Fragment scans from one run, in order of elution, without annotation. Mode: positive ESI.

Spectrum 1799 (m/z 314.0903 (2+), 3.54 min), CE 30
70.0656 7
72.1211 9
76.0400 15
84.0453 94
90.0554 36
91.0550 26
112.0510 10
130.0507 100
140.0165 11
144.0670 7
177.0326 14
191.0480 19
193.0651 16
201.3281 7
213.1232 8
223.1391 7
231.0442 45
235.0186 13
308.0890 14
322.1112 11
369.0912 18
486.5550 7

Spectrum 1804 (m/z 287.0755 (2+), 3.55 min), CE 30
97.0288 27
112.0509 100
119.0862 18
135.0816 7
136.0621 60

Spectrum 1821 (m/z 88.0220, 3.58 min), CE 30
69.0707 8
70.0661 100
72.9988 8

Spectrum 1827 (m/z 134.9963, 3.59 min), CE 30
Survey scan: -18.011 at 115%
84.9604 81
91.0551 40
95.0501 45
98.0965 23
107.0500 100

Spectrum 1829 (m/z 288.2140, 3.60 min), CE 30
62.0697 4
95.0501 9
107.0501 15
119.0864 100
135.0802 31

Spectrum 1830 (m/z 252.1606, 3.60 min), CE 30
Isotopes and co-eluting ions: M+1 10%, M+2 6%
59.0501 20
69.0706 25
98.9846 100
115.0412 17
237.9086 21
252.1619 26

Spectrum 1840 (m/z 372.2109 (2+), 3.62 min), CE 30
57.0708 30
60.0565 67
70.0661 88
71.0862 31
75.0270 19
85.1017 16
111.0442 16
112.0868 29
116.0709 15
117.0736 20
129.0550 24
157.1093 14
175.1199 100
225.1730 19
357.2256 19
363.6965 42
372.2121 92
474.2330 19
497.3165 13
569.3027 36
587.3147 28
684.3578 14

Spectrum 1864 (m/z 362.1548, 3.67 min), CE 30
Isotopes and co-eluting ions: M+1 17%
86.0970 13
141.1024 5
183.1122 6
201.1223 100
202.1271 6

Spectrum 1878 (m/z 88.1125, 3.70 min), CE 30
70.0661 100
72.9987 10

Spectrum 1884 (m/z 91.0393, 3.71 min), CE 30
70.0661 5
72.0816 100
73.0851 6

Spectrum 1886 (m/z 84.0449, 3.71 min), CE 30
55.0550 1
56.0502 19
84.0453 100

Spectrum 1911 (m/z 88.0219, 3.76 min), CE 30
69.0706 4
70.0661 100
72.9987 8

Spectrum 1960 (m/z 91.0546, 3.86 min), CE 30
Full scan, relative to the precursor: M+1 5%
65.0394 11
70.0661 4
72.0817 53
73.0851 3
91.0550 100

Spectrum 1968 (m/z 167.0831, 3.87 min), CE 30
120.0810 100
121.0844 13

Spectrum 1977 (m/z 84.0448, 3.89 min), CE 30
55.0551 1
56.0506 19
84.0453 100

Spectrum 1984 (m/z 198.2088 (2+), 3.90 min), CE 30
58.0658 90
59.0691 6
69.0706 8
71.7433 10
72.0451 7
74.0970 67
83.0861 6
97.1016 6
100.0768 23
107.0858 8
111.1175 8
120.0809 100
140.1437 98
141.1469 7
143.1546 9
149.0610 6
163.1483 6
166.0865 49
180.1013 7
256.2753 67
257.2781 18
282.2890 16

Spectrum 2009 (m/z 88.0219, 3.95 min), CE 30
69.0706 11
70.0661 100
72.9987 7

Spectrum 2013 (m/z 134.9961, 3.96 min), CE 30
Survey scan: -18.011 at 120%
84.9604 100
91.0551 37
95.0501 20
98.9321 14
107.0501 65

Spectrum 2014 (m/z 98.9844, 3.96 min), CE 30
53.0394 1
55.0551 2
70.0661 1
71.0499 3
81.0706 2
82.0296 2
83.0861 1
98.9844 100

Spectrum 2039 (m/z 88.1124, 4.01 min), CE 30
70.0661 100
72.9987 7

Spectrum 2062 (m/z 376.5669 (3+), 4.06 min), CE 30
84.0811 37
86.0969 48
94.5781 4
129.1022 100
130.1056 5
143.1173 27
155.1186 4
185.0924 5
228.1343 5
281.1990 5
349.7007 7
358.7041 42
359.2061 14
404.2601 8
408.7374 6
532.3227 6
615.3608 6
619.3488 19
698.3917 6
716.3991 54
717.3992 17
886.5013 8

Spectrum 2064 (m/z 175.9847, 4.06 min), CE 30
88.0221 100
114.9569 11
115.9642 6
116.9727 4
117.9798 10
130.0325 85
131.0358 6

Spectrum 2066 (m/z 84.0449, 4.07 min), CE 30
55.0551 1
56.0506 17
84.0453 100

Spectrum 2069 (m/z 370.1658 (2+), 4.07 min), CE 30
69.5968 47
70.0661 10
71.0868 10
74.0608 38
86.0606 53
98.0606 14
104.1067 8
110.0609 13
116.0709 7
117.0736 8
129.0550 10
140.0716 10
158.0812 24
176.0910 75
184.0744 7
221.1233 16
246.1202 21
263.1455 75
522.2181 12
547.2121 15
564.2452 100
565.2396 30

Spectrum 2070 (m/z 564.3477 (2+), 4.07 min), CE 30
84.0812 20
86.0969 7
129.1021 100
130.1056 6
159.4931 5
202.2961 4
225.1602 5
228.1343 16
242.1865 21
299.2076 9
313.2240 18
327.2042 17
384.2939 6
392.7699 4
507.8092 5
615.3608 9
699.3906 10
716.3993 76
717.3981 25
815.4730 13
886.5114 49
887.5114 20

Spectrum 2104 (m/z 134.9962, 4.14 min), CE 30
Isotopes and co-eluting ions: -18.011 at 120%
84.9605 80
91.0542 26
95.0501 33
107.0499 100

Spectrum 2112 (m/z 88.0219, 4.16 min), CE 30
69.0706 6
70.0661 100
72.9987 7

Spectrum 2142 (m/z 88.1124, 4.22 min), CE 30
70.0661 100
72.9987 9

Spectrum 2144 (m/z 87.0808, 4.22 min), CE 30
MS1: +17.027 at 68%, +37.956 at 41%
56.0502 5
69.0707 37
70.0662 100
72.9987 8

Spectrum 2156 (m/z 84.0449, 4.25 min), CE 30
55.0551 1
56.0506 18
84.0453 100

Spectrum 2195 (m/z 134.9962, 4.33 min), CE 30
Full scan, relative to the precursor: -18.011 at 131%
53.0394 12
68.8897 12
84.9602 100
91.0551 44
95.0501 31
107.0496 70

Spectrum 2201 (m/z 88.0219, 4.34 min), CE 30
69.0705 5
70.0661 100
72.9986 7

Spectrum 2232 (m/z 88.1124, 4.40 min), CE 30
70.0661 100
72.9987 7

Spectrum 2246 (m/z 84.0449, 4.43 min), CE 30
55.0551 1
56.0506 20
84.0453 100

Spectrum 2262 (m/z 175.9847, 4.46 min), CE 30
88.0221 100
89.0255 4
114.9569 13
115.9641 6
116.9727 5
117.9799 12
130.0325 91
131.0361 6
132.9669 5

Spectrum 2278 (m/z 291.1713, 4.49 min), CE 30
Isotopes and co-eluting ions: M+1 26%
71.0862 4
112.8438 4
126.0924 6
157.0663 6
185.0972 7
186.0935 27
206.8414 6
210.0928 14
227.1082 16
228.1044 100
230.0980 5
245.1162 17
246.1129 80
247.1157 5
254.1023 4
272.1096 5
276.0734 4

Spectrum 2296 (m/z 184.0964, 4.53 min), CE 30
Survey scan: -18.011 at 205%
57.0708 3
67.0551 2
69.0707 3
73.0289 2
85.0651 4
86.0969 7
95.0493 10
105.0339 4
113.0600 8
114.9570 2
124.0756 46
142.0868 26
166.0867 14
184.0957 100

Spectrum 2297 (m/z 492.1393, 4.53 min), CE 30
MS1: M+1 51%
158.1171 20
202.1078 100
220.1192 40
247.0492 38
256.0263 14
260.0072 21
273.0290 15
274.0355 47
291.0422 29
292.0492 49
314.0584 14
344.0698 18
345.0801 15
354.0515 13
362.0784 52
363.0791 10
403.0901 18
419.0725 21
447.2159 13
456.1193 14
474.1254 17
492.1409 17

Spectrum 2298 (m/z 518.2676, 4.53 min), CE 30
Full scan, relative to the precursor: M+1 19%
186.0924 4
202.1080 7
209.0965 12
210.0924 100
228.1045 37
246.1129 6
254.1023 5
356.1714 4
437.1903 14
455.1964 18

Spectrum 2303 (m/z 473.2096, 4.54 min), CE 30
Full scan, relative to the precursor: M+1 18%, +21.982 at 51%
168.0465 8
186.0938 9
202.1075 8
209.0966 16
210.0925 100
211.0954 8
227.1082 6
228.1044 30
246.1166 4
254.1020 7
308.1454 6
326.1570 6
338.1543 6
356.1714 6

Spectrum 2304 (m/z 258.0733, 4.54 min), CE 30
58.0659 61
72.9000 44
83.0861 36
104.1067 33
128.0019 32
142.0916 33
146.0119 41
164.0234 52
199.1114 31
218.0709 100
228.0558 37
229.9292 46
241.1219 34

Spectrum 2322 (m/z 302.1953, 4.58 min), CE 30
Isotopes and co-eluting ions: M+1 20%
62.0609 9
102.0922 100
123.1164 27
302.1947 62

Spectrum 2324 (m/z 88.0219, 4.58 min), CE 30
69.0707 7
70.0661 100
72.9987 7

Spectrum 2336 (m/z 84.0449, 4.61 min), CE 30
55.0551 1
56.0502 18
84.0453 100

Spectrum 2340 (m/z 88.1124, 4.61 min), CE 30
70.0661 100
72.9987 7

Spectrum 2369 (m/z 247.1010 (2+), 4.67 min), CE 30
71.0135 17
76.0224 21
84.0454 53
86.0969 36
88.0401 16
112.1131 61
130.0494 39
132.1017 56
155.0692 16
158.1174 100
162.0216 32
166.0869 22
169.5800 20
179.0491 34
186.0924 16
187.1078 19
192.5829 72
193.0854 27
201.1251 41
212.0912 30
215.5848 37
233.0593 23

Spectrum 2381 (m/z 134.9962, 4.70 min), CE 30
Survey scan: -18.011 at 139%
59.0501 46
84.9604 100
89.0253 10
91.0551 27
107.0501 41
125.0368 9

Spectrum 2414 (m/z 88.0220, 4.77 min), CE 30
69.0706 5
70.0661 100
72.9987 7

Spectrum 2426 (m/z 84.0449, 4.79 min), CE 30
55.0552 1
56.0506 19
84.0453 100

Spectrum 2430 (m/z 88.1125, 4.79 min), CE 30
70.0661 100
72.9988 6

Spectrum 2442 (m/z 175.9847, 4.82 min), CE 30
88.0221 100
114.9570 12
115.9642 7
116.9727 6
117.9800 10
130.0324 90
131.0355 5
132.9670 5

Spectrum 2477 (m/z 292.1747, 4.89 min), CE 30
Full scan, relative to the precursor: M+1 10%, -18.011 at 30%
72.0956 100
72.9975 60
81.0429 60
262.7455 62

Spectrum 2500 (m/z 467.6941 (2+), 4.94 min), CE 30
72.6345 6
74.0607 14
85.0287 6
86.0605 23
98.0606 8
110.0609 6
158.0812 13
160.0428 20
176.0913 100
186.0876 16
217.0938 8
221.1264 7
246.1202 10
263.1459 62
320.1355 8
407.1900 19
438.2139 37
439.2074 7
582.2582 18
597.2429 36
598.2373 12
741.2858 6

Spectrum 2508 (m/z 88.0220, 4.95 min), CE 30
69.0706 5
70.0661 100
72.9991 7

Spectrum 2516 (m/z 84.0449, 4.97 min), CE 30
55.0551 1
56.0502 17
71.9524 1
84.0453 100

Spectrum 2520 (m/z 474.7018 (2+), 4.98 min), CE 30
74.0607 17
86.0605 19
98.0606 9
110.0598 7
158.0812 19
160.0428 11
176.0913 100
186.0876 17
218.0556 7
221.1264 9
245.1381 8
246.1202 11
263.1453 71
264.1488 9
302.1249 6
383.7158 6
407.1900 24
438.2061 53
439.2161 9
508.1458 6
582.2582 13
597.2449 42

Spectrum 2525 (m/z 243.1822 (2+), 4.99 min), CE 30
62.0609 20
70.7977 9
81.0706 8
102.0922 100
103.0946 4
123.1165 39
184.1692 5
243.1848 62
302.1945 87
303.1986 11
424.3026 11
425.3074 4

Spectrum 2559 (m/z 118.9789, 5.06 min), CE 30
55.0551 7
55.9353 5
56.9431 7
58.0659 6
68.9830 5
71.9235 4
72.0817 44
74.0607 10
86.9934 5
88.0221 7
90.9480 5
91.0551 100
103.0549 5
104.9633 9

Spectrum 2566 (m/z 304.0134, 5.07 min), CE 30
55.9353 6
100.1120 4
130.0648 100
131.0730 24
132.0801 6
144.0803 9
159.0908 8
200.0044 5
216.9805 8
217.9885 6
218.9993 5
234.9947 6
237.0063 4
244.0062 9
258.0078 5
260.0002 8
264.0185 7
276.0298 5
277.0283 23
287.9971 6

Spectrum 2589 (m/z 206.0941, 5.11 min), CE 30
144.0801 6
146.0605 43
147.0636 7
159.0927 6
188.0703 100
189.0748 25

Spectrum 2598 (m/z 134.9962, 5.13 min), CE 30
59.0502 88
84.9604 100
91.0551 20
95.0501 25
98.0975 9
107.0501 38

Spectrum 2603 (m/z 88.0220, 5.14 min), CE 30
56.0505 4
69.0706 5
70.0661 100
72.9988 8

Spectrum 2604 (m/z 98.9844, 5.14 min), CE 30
55.0551 1
56.0506 1
57.0345 1
58.0298 1
70.0661 1
71.0498 2
81.0706 1
82.0296 1
83.0868 1
90.9464 1
98.9844 100

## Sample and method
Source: Homo sapiens
Acquired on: Agilent 6545 QTOF
Strain: MDA-MB-231
Material: breast cancer cells
Extract: 80% methanol
Genotype: KDM2B knockdown (shKDM2B)
Sample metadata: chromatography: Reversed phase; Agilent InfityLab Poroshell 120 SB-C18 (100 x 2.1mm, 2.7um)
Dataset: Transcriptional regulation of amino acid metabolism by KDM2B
